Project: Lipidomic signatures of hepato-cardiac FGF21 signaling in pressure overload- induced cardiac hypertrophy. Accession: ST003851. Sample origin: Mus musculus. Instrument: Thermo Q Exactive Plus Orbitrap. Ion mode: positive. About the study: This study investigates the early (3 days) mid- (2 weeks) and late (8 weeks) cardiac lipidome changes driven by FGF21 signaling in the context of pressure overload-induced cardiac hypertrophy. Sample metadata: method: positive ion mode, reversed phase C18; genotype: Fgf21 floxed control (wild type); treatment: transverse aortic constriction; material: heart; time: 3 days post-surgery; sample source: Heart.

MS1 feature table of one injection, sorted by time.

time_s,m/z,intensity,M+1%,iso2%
556,748.7273,3.3e5,-,-
556,832.5633,2.6e5,61,-
556,747.7201,2.2e5,-,-
556,825.6197,1.1e5,-,-
558,862.6307,2.0e6,60,15
558,795.5942,3.5e5,-,-
558,874.5700,1.2e5,-,-
558,330.3361,7.6e4,-,-
559,858.5968,9.3e5,63,8
559,708.5554,3.0e5,35,-
559,586.5225,2.2e5,-,-
559,660.4898,1.0e5,-,-
559,404.2637,8.3e4,-,-
559,376.2324,8.2e4,-,-
559,416.3728,7.9e4,-,-
559,673.6275,7.8e4,-,-
559,374.2531,7.0e4,-,-
560,167.1541,1.5e6,-,-
560,820.5830,5.5e5,74,16
560,564.5347,5.2e5,35,-
560,199.1802,2.5e5,-,-
560,854.6363,1.1e5,63,-
560,943.1715,1.1e5,-,-
560,628.7824,1.1e5,-,-
560,348.2374,9.0e4,-,-
560,183.0779,8.3e4,-,-
560,390.2479,7.0e4,-,-
560,334.2218,6.9e4,-,-
560,474.2845,6.8e4,-,-
561,658.5405,4.3e5,58,-
561,164.1432,3.9e5,-,-
561,546.5241,3.1e5,36,-
561,757.5943,2.3e5,-,-
561,765.5626,2.3e5,-,-
561,892.6532,1.4e5,-,-
561,747.6284,1.2e5,-,-
561,227.1274,1.0e5,-,-
561,865.6463,9.3e4,-,-
561,894.6470,8.9e4,-,-
562,224.1277,1.3e6,-,-
562,832.5833,6.2e5,55,-
562,856.5813,2.0e5,61,47
562,782.6072,1.7e5,-,-
562,176.1278,8.7e4,-,-
562,460.2685,8.2e4,-,-
562,516.3314,7.0e4,-,-
563,746.5696,2.6e5,50,-
563,791.5438,1.1e5,-,-
563,360.2374,8.6e4,-,-
563,870.5965,8.0e4,-,-
563,171.1853,9.1e5,-,-
563,764.5590,5.1e5,-,-
563,756.5914,4.6e5,-,-
563,195.1225,1.8e5,-,-
563,772.5257,1.4e5,53,-
563,582.5931,1.0e5,-,-
563,227.1751,8.2e4,-,-
563,877.6613,7.7e4,-,-
563,418.2793,7.2e4,-,-
563,432.2950,7.2e4,-,-
563,408.3677,7.0e4,-,-
564,789.5922,7.7e5,-,-
564,728.5608,3.7e5,58,-
564,608.5248,1.7e5,47,-
564,728.6043,1.4e5,41,-
564,783.6107,1.0e5,-,-
564,369.4277,8.0e4,-,-
564,300.1439,6.8e4,-,-
565,327.0077,9.3e4,-,-
565,775.6052,9.2e4,-,-
565,198.1486,6.9e4,-,-
566,903.6775,9.7e4,-,-
566,258.2787,8.4e4,-,-
567,171.1489,5.8e5,-,-
567,570.4574,1.4e5,-,-
567,809.6238,1.1e5,-,-
567,1478.1117,8.5e4,-,-
568,780.5553,6.0e5,41,-
568,798.0905,1.4e5,-,-
568,856.6843,1.3e5,79,-
568,702.5804,9.6e4,-,-
568,168.1016,9.2e4,-,-
568,732.5536,8.9e4,-,-
569,824.5559,4.5e5,-,-
569,840.5873,3.4e5,48,-
569,728.5489,2.0e5,-,-
569,1208.3570,1.5e5,65,-
569,785.8655,1.3e5,-,-
569,1201.3784,1.3e5,117,-
569,805.5733,1.2e5,-,-
569,743.5405,1.1e5,-,-
569,310.3097,6.8e4,-,-
570,196.7739,3.5e5,-,-
570,150.1275,2.3e5,-,-
570,808.6199,2.1e5,-,-
570,815.0599,1.5e5,-,-
570,196.7713,1.5e5,-,-
570,210.1962,1.4e5,-,-
570,876.6580,1.3e5,-,-
570,1190.8872,1.1e5,-,-
570,805.6411,1.1e5,-,-
570,688.5265,9.3e4,-,-
570,329.0045,8.9e4,-,-
571,802.5700,3.5e5,58,-
571,787.3186,1.6e5,-,-
571,173.2010,1.6e5,-,-
571,785.8782,1.4e5,-,-
571,822.5963,9.8e4,-,-
571,298.1854,7.6e4,-,-
571,167.1065,7.6e4,-,-
571,821.5900,7.2e4,-,-
573,169.1697,1.1e6,-,-
573,684.5566,6.3e5,52,-
573,577.5188,3.2e5,40,-
573,844.6211,2.6e5,-,-
573,1202.3837,2.3e5,-,-
573,756.5552,2.1e5,67,-
573,809.0802,1.7e5,-,-
573,629.1171,1.7e5,-,-
573,1207.8560,1.4e5,86,-
573,1449.0446,1.3e5,76,-
573,837.5437,1.3e5,-,-
573,889.5249,1.2e5,-,-
573,551.3032,9.1e4,-,-
573,297.2418,8.1e4,-,-
573,192.0631,7.3e4,-,-
573,612.5558,7.2e4,-,-
575,778.5548,1.4e6,51,-
575,1342.9251,8.8e5,107,53
575,694.4951,6.1e5,48,-
575,327.0773,4.3e5,19,-
575,792.6015,3.5e5,-,-
575,1370.9565,3.3e5,88,50
575,825.5570,2.6e5,-,-
575,607.3909,2.5e5,44,-
575,740.5209,2.3e5,52,-
575,212.2118,2.2e5,-,-
575,780.5721,1.9e5,-,-
575,1384.9715,1.5e5,73,-
575,1325.8986,1.5e5,110,-
575,706.4956,1.2e5,-,-
575,161.1071,1.2e5,-,-
575,153.0696,9.5e4,-,-
575,515.5373,8.4e4,-,-
575,502.3733,7.2e4,-,-
576,721.5064,1.8e6,29,-
576,707.4915,1.5e6,-,-
576,685.4345,3.8e5,55,-
576,251.0462,1.8e5,-,-
576,233.0358,1.7e5,-,-
576,831.6408,1.6e5,-,-
576,152.0618,1.6e5,-,-
576,172.1886,1.4e5,-,-
576,175.1228,1.4e5,-,-
576,186.1962,7.7e4,-,-
576,607.3640,7.6e4,-,-
577,167.1540,1.7e6,-,-
577,844.6528,1.3e6,53,15
577,195.1223,1.9e5,-,-
577,943.1714,1.1e5,-,-
577,556.4416,8.9e4,-,-
577,180.1016,7.0e4,-,-
578,164.1432,4.2e5,16,-
578,833.5866,1.9e5,-,-
578,856.5808,1.4e5,-,-
578,629.4514,1.4e5,-,-
578,609.5277,7.0e4,-,-
578,471.8385,6.8e4,92,-
579,738.5442,1.4e6,50,13
579,224.1277,1.2e6,-,-
579,1486.0810,2.9e5,-,-
579,1488.0871,1.5e5,-,-
579,300.2010,1.5e5,-,-
579,1430.9972,1.4e5,-,-
579,198.1486,9.6e4,-,-
579,286.2371,7.6e4,-,-
580,830.6372,2.6e5,-,-
580,844.6355,1.7e5,-,-
580,288.1799,7.7e4,-,-
581,163.0751,1.8e5,-,-
581,222.1484,1.1e5,-,-
581,628.7822,1.1e5,-,-
581,919.7087,8.8e4,-,-
581,239.1273,6.7e4,-,-
583,1487.0840,3.2e5,-,-
583,742.5758,2.4e5,50,-
583,532.4011,1.1e5,-,-
583,242.2585,1.1e5,-,-
583,208.1329,9.8e4,-,-
583,283.2625,7.3e4,-,-
583,546.5243,7.3e4,-,-
584,793.5908,3.8e5,-,-
584,841.6419,1.4e5,-,-
584,703.5749,1.2e5,-,-
584,702.5784,1.0e5,-,-
584,732.5900,9.3e4,-,-
584,348.3255,9.2e4,-,-
584,194.4964,8.8e4,-,-
584,194.5011,7.1e4,-,-
584,253.1428,6.8e4,-,-
